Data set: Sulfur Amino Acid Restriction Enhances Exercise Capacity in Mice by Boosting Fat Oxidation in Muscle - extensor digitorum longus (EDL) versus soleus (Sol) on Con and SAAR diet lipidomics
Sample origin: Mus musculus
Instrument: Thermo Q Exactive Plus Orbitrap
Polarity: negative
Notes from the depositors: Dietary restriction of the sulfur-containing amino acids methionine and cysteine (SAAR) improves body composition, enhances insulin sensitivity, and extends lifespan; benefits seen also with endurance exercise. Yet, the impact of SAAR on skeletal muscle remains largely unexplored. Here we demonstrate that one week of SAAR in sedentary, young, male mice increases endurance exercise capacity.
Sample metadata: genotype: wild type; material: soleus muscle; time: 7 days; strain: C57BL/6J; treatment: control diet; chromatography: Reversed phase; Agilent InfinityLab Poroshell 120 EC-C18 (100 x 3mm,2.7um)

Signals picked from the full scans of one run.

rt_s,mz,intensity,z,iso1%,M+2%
374,553.250,2.8e5,-,-,-
374,693.334,2.6e5,-,-,-
374,425.218,2.3e5,-,-,-
374,767.407,2.2e5,-,-,-
374,559.276,2.1e5,-,-,-
374,695.274,1.7e5,-,-,-
374,536.235,1.4e5,-,-,-
375,693.371,2.9e5,-,-,-
375,670.083,2.8e5,-,-,-
375,785.380,2.5e5,-,-,-
375,744.120,2.4e5,-,-,-
375,593.319,2.4e5,-,-,-
375,772.363,1.6e5,-,-,-
375,700.340,1.6e5,-,-,-
375,935.471,1.6e5,-,-,-
376,711.344,4.1e5,1,40,-
376,425.159,3.7e5,-,-,-
376,399.239,3.3e5,-,-,-
376,445.245,3.3e5,-,-,-
376,668.086,3.3e5,-,-,-
376,767.370,2.0e5,-,-,-
376,643.275,1.6e5,-,-,-
376,265.144,1.5e5,-,-,-
378,285.171,6.6e5,-,-,-
378,749.337,6.5e5,1,37,46
378,861.434,4.8e5,1,38,-
378,411.179,2.9e5,-,-,-
378,621.239,2.8e5,-,-,-
378,823.371,2.6e5,-,-,-
378,492.015,2.4e5,-,-,-
378,636.331,1.9e5,-,-,-
378,589.248,1.6e5,-,-,-
378,717.345,1.4e5,-,-,-
378,580.262,1.3e5,-,-,-
379,702.319,8.9e5,1,41,-
379,721.402,4.3e5,1,40,-
379,776.356,4.1e5,1,43,-
379,459.261,3.4e5,-,-,-
379,619.296,2.9e5,-,-,-
379,490.018,2.5e5,-,-,-
379,751.376,2.1e5,-,-,-
379,249.113,2.1e5,-,-,-
379,569.239,2.0e5,-,-,-
379,485.217,1.9e5,-,-,-
379,654.300,1.8e5,-,-,-
379,525.212,1.6e5,-,-,-
379,257.176,1.5e5,-,-,-
379,680.317,1.4e5,-,-,-
381,637.308,5.4e5,1,39,-
381,341.161,3.1e5,-,-,-
381,457.245,3.0e5,-,-,-
381,845.437,2.8e5,-,-,-
381,603.338,2.3e5,-,-,-
381,633.313,2.2e5,-,-,-
381,429.213,2.1e5,-,-,-
381,547.311,2.0e5,-,-,-
381,723.380,1.9e5,-,-,-
381,529.242,1.9e5,-,-,-
381,707.350,1.9e5,-,-,-
381,625.343,1.6e5,-,-,-
381,771.363,1.6e5,-,-,-
381,239.165,1.6e5,-,-,-
381,371.172,1.5e5,-,-,-
382,619.334,3.1e5,-,-,-
382,663.324,2.6e5,-,-,-
382,287.150,1.6e5,-,-,-
382,499.255,1.5e5,-,-,-
383,461.203,1.0e6,1,22,-
383,547.276,8.6e5,-,-,-
383,286.145,4.8e5,-,-,-
383,647.365,4.8e5,-,-,-
383,531.281,4.7e5,-,-,-
383,760.361,2.7e5,1,46,-
383,479.251,2.7e5,-,-,-
383,327.182,2.4e5,-,-,-
383,551.307,2.3e5,-,-,-
383,621.349,2.2e5,-,-,-
383,661.344,2.1e5,-,-,-
383,509.261,1.7e5,-,-,-
383,437.159,1.6e5,-,-,-
383,839.428,1.4e5,-,-,-
383,305.140,1.4e5,-,-,-
385,496.204,1.0e6,-,-,-
385,697.365,1.0e6,1,35,-
385,487.255,5.3e5,-,-,-
385,415.234,2.9e5,-,-,-
385,585.310,2.4e5,-,-,-
385,573.291,2.1e5,-,-,-
385,765.392,1.9e5,-,-,-
385,649.308,1.8e5,-,-,-
385,559.253,1.7e5,-,-,-
385,557.297,1.6e5,-,-,-
385,327.160,1.6e5,-,-,-
385,231.103,1.3e5,-,-,-
386,511.276,6.1e5,1,25,-
386,771.402,5.8e5,1,42,-
386,323.150,4.8e5,-,-,-
386,686.325,4.6e5,1,37,-
386,523.276,4.4e5,-,-,-
386,479.214,4.0e5,-,-,-
386,427.234,3.6e5,-,-,-
386,529.224,3.6e5,-,-,-
386,733.343,3.2e5,-,-,-
386,697.328,3.1e5,-,-,-
386,547.253,2.8e5,-,-,-
386,385.224,2.4e5,-,-,-
386,559.313,2.0e5,-,-,-
386,427.174,1.9e5,-,-,-
386,403.270,1.6e5,-,-,-
386,677.376,1.5e5,-,-,-
386,215.093,1.3e5,-,-,-
387,229.145,1.0e6,-,-,-
387,554.246,9.5e5,1,29,-
387,269.140,8.9e5,-,-,-
387,535.276,7.9e5,-,-,-
387,549.256,7.5e5,-,-,-
387,659.307,5.0e5,1,46,43
387,583.254,4.3e5,-,-,-
387,383.172,4.1e5,-,-,-
387,265.108,3.3e5,-,-,-
387,545.296,3.2e5,-,-,-
387,351.182,3.1e5,-,-,-
387,449.240,3.0e5,-,-,-
387,755.407,2.6e5,-,-,-
387,603.301,2.6e5,-,-,-
387,586.273,2.4e5,-,-,-
387,506.012,2.3e5,-,-,-
387,508.009,1.9e5,-,-,-
389,473.240,5.6e5,1,28,-
389,649.345,2.9e5,-,-,-
389,237.113,2.5e5,-,-,-
389,735.343,2.3e5,-,-,-
389,381.193,2.2e5,-,-,-
389,581.317,2.1e5,-,-,-
389,532.285,1.7e5,-,-,-
389,518.269,1.3e5,-,-,-
390,271.192,8.0e5,-,-,-
390,437.240,6.8e5,1,23,18
390,917.460,4.4e5,1,44,-
390,473.216,2.8e5,-,-,-
390,991.496,2.0e5,-,-,-
390,387.239,1.8e5,-,-,-
390,719.386,1.5e5,-,-,-
390,463.218,1.5e5,-,-,-
390,475.292,1.4e5,-,-,-
390,317.140,1.3e5,-,-,-
392,843.424,8.2e5,1,45,-
392,747.320,2.8e5,-,-,-
392,325.145,2.8e5,-,-,-
392,754.354,1.3e5,-,-,-
393,215.165,8.9e5,-,-,-
393,313.202,6.2e5,-,-,-
393,585.270,4.9e5,-,-,-
393,681.370,4.4e5,1,36,-
393,371.244,3.6e5,-,-,-
393,587.265,2.0e5,-,-,-
393,774.341,1.6e5,-,-,-
393,453.169,1.5e5,-,-,-
393,749.398,1.3e5,-,-,-
395,605.318,6.6e5,1,34,-
395,827.428,5.8e5,1,40,26
395,612.289,4.9e5,1,29,-
395,265.181,3.4e5,-,-,-
395,359.208,2.3e5,-,-,-
395,879.398,2.2e5,-,-,-
395,569.317,2.1e5,-,-,-
395,691.356,2.0e5,-,-,-
395,975.503,1.9e5,-,-,-
395,753.354,1.5e5,-,-,-
395,714.320,1.5e5,-,-,-
395,738.399,1.3e5,-,-,-
395,738.360,1.3e5,-,-,-
396,533.261,6.9e5,-,-,-
396,275.166,6.0e5,-,-,-
396,533.297,5.9e5,1,32,-
396,295.192,5.0e5,-,-,-
396,755.371,4.8e5,1,51,27
396,673.285,4.7e5,1,38,-
396,805.363,4.3e5,1,43,45
396,495.281,4.0e5,-,-,-
396,901.465,3.4e5,1,48,-
396,421.245,3.2e5,-,-,-
396,832.382,3.0e5,1,51,-
396,287.187,2.6e5,-,-,-
396,617.317,2.0e5,-,-,-
396,491.287,1.9e5,-,-,-
396,793.385,1.8e5,-,-,-
396,825.412,1.6e5,-,-,-
396,779.407,1.4e5,-,-,-
396,675.360,1.4e5,-,-,-
396,483.260,1.4e5,-,-,-
396,576.311,1.3e5,-,-,-
396,740.337,1.3e5,-,-,-
396,739.412,1.3e5,-,-,-
397,607.334,5.7e5,1,30,-
397,301.166,3.8e5,-,-,-
397,715.332,3.5e5,-,-,-
397,355.213,3.4e5,-,-,-
397,700.305,3.3e5,-,-,-
397,219.103,2.9e5,-,-,-
